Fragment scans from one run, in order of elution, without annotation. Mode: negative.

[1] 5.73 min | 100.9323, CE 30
ions = {98.7077: 2, 100.9323: 100}

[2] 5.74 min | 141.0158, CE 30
ions = {122.1013: 69, 125.2391: 69, 141.0188: 100}

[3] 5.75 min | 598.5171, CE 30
ions = {191.8456: 6, 280.2643: 13, 304.2370: 9, 538.5245: 100}

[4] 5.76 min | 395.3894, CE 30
ions = {98.8448: 1, 98.8515: 1, 218.6418: 1, 395.3895: 100}

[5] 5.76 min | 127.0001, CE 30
ions = {70.0676: 71, 71.0917: 87, 76.8733: 75, 89.9951: 82, 90.0687: 70, 91.8581: 76, 95.0548: 75, 96.8743: 73, 103.9317: 89, 114.8409: 74, 115.1297: 76, 119.9573: 72, 121.0715: 100, 122.1260: 70}

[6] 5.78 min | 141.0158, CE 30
ions = {78.0732: 98, 80.2395: 100, 90.1948: 96}

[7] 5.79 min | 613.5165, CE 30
ions = {107.9796: 10, 122.9460: 10, 139.1829: 11, 167.1094: 9, 304.2561: 13, 480.2980: 13, 481.2979: 39, 553.0959: 10, 553.5304: 100}

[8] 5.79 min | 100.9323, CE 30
ions = {78.1955: 1, 96.7809: 1, 100.9324: 100}

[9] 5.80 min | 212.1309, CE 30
ions = {92.0493: 29, 136.0427: 21, 141.0005: 35, 146.0965: 47, 148.1122: 100, 156.0116: 24}

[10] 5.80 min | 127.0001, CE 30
ions = {82.7905: 99, 102.0233: 100}

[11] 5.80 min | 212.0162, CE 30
ions = {92.0493: 30, 136.0427: 19, 141.0005: 29, 146.0965: 42, 148.1122: 100, 156.0117: 19}

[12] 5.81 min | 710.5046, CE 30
ions = {100.9324: 29, 115.9195: 100, 158.9745: 51}

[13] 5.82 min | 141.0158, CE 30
ions = {73.3319: 38, 78.5487: 41, 82.8160: 45, 93.3152: 45, 141.0190: 100}

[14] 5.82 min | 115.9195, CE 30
ions = {89.0134: 92, 99.9246: 14, 115.9195: 100}

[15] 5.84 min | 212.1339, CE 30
ions = {92.0493: 30, 134.0269: 6, 136.0427: 25, 141.0005: 29, 146.0965: 40, 148.1121: 100, 156.0113: 17}

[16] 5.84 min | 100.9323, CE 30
ions = {81.1446: 1, 100.9323: 100}

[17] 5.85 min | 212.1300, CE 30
ions = {92.0494: 30, 134.0270: 5, 136.0428: 22, 141.0004: 29, 146.0965: 45, 148.1122: 100, 156.0113: 20}

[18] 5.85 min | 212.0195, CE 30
ions = {92.0494: 26, 134.0269: 7, 136.0426: 21, 141.0004: 26, 146.0965: 44, 148.1122: 100, 156.0115: 21}

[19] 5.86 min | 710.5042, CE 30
ions = {100.9324: 32, 115.9195: 100, 158.9745: 46}

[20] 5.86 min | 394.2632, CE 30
ions = {112.1118: 80, 215.8235: 83, 255.2979: 100, 272.0281: 82, 305.7796: 79}

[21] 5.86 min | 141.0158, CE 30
ions = {71.8231: 74, 126.1364: 81, 138.7113: 69, 141.0197: 100}

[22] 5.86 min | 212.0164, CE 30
ions = {92.0493: 31, 136.0425: 21, 141.0004: 28, 146.0965: 43, 148.1122: 100, 156.0113: 22}

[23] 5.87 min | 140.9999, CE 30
ions = {79.2197: 99, 104.3522: 100}

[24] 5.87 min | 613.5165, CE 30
ions = {109.8944: 19, 120.1096: 18, 169.1619: 17, 304.2393: 32, 481.2993: 100, 553.5291: 42}

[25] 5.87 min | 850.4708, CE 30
ions = {78.9577: 39, 99.9247: 8, 114.9472: 6, 115.9194: 10, 141.9592: 31, 179.8910: 35, 196.8945: 45, 205.9306: 6, 267.2682: 29, 303.2329: 28, 305.2484: 18, 403.2600: 41, 421.2754: 5, 487.1917: 5, 530.2366: 31, 577.2221: 7, 645.5016: 6, 685.5027: 5, 768.5590: 5, 790.4224: 28, 832.4558: 20, 850.4720: 100}

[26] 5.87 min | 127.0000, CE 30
ions = {72.9050: 88, 73.0314: 93, 76.0177: 75, 85.8912: 87, 94.0110: 90, 120.1261: 100}

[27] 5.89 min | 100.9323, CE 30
ions = {77.9334: 1, 78.9322: 1, 100.9323: 100}

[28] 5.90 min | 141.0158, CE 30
ions = {82.9307: 43, 94.0805: 45, 141.0195: 100}

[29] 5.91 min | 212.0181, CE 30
ions = {92.0493: 27, 136.0427: 24, 141.0004: 31, 146.0965: 45, 148.1122: 100, 156.0115: 17}

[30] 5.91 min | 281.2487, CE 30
ions = {268.2057: 1, 281.2486: 100}

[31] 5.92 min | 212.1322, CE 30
ions = {92.0493: 29, 136.0428: 20, 141.0004: 28, 146.0965: 42, 148.1122: 100, 156.0116: 17}

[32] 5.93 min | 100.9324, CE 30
ions = {71.7594: 2, 78.5076: 2, 100.9323: 100}

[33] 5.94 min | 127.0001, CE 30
ions = {75.7642: 100}

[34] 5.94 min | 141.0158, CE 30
ions = {84.0555: 52, 141.0190: 100}

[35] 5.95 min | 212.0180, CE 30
ions = {92.0493: 27, 134.0272: 5, 136.0428: 22, 141.0006: 27, 146.0966: 50, 148.1122: 100, 156.0117: 22}

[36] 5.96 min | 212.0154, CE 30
ions = {92.0493: 29, 136.0426: 21, 141.0006: 28, 146.0965: 45, 148.1121: 100, 156.0116: 21}

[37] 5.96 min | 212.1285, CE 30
ions = {92.0492: 28, 134.0272: 6, 136.0426: 22, 141.0004: 30, 146.0965: 39, 148.1122: 100, 156.0114: 19}

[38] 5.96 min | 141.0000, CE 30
ions = {73.3550: 91, 81.1535: 100, 98.4740: 95}

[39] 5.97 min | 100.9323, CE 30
ions = {90.7161: 3, 100.9324: 100}

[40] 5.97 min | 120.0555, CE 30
ions = {73.5752: 7, 99.6694: 6, 105.0329: 6, 120.0555: 100}

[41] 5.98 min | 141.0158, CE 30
ions = {114.0090: 27, 118.3525: 22, 121.4187: 25, 123.1441: 23, 141.0192: 100}

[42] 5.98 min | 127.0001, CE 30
ions = {78.4166: 97, 103.0911: 100}

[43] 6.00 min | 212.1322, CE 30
ions = {92.0493: 28, 134.0272: 6, 136.0426: 23, 141.0006: 30, 146.0965: 49, 148.1122: 100, 156.0115: 21}

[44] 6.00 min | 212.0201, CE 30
ions = {92.0493: 27, 134.0269: 6, 136.0427: 22, 141.0004: 29, 146.0966: 46, 148.1121: 100, 156.0114: 23}

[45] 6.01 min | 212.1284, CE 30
ions = {92.0493: 32, 134.0271: 6, 136.0429: 22, 141.0005: 29, 146.0965: 47, 148.1122: 100, 156.0115: 21}

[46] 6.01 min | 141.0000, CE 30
ions = {105.1370: 82, 120.9150: 100}

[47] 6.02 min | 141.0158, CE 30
ions = {75.8519: 41, 141.0195: 100}

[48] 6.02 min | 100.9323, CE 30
ions = {83.2083: 2, 99.1854: 2, 100.9324: 100}

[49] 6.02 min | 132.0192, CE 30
ions = {77.0133: 100, 91.0289: 43, 132.0203: 24}

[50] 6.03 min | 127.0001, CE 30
ions = {121.6926: 100}

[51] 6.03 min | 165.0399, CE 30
ions = {74.9895: 4, 149.0086: 100, 165.0400: 31}

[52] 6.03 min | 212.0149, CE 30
ions = {92.0493: 26, 136.0425: 22, 141.0005: 32, 146.0965: 46, 148.1121: 100, 156.0115: 20}

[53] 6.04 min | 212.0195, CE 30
ions = {92.0493: 30, 134.0274: 6, 136.0427: 21, 141.0004: 35, 146.0965: 47, 148.1122: 100, 156.0115: 23}

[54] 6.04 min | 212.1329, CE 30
ions = {92.0493: 24, 136.0427: 22, 141.0004: 31, 146.0965: 47, 148.1122: 100, 156.0116: 19}

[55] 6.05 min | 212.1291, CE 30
ions = {92.0493: 30, 134.0271: 6, 136.0426: 20, 141.0004: 32, 146.0966: 45, 148.1122: 100, 156.0115: 18}

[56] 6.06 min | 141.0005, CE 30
ions = {76.8046: 95, 83.3165: 96, 84.5526: 99, 99.3010: 100, 103.7629: 91}

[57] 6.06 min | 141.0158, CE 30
ions = {102.3921: 18, 141.0186: 100}

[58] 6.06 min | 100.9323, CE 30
ions = {76.6704: 2, 100.9324: 100}

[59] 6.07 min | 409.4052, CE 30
ions = {409.4054: 100}

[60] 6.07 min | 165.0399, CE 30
ions = {74.9895: 3, 149.0085: 100, 165.0400: 34}

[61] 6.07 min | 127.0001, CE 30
ions = {70.6196: 91, 84.5900: 94, 106.2840: 100}

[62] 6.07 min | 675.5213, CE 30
ions = {117.1353: 74, 224.1129: 72, 253.1764: 73, 426.1970: 100, 591.8527: 86}

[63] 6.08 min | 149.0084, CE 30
ions = {74.9893: 5, 93.0001: 5, 112.9852: 1, 149.0086: 100}

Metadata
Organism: Homo sapiens
Mass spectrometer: Thermo Q Exactive HF hybrid Orbitrap
Treatment: fatty acid supplementation
Genotype: HADHA mutant
Mass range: lowmz
Material: iPSC-derived cardiomyocytes
Method: reversed phase C18, negative mode
Time: 6 days
Project: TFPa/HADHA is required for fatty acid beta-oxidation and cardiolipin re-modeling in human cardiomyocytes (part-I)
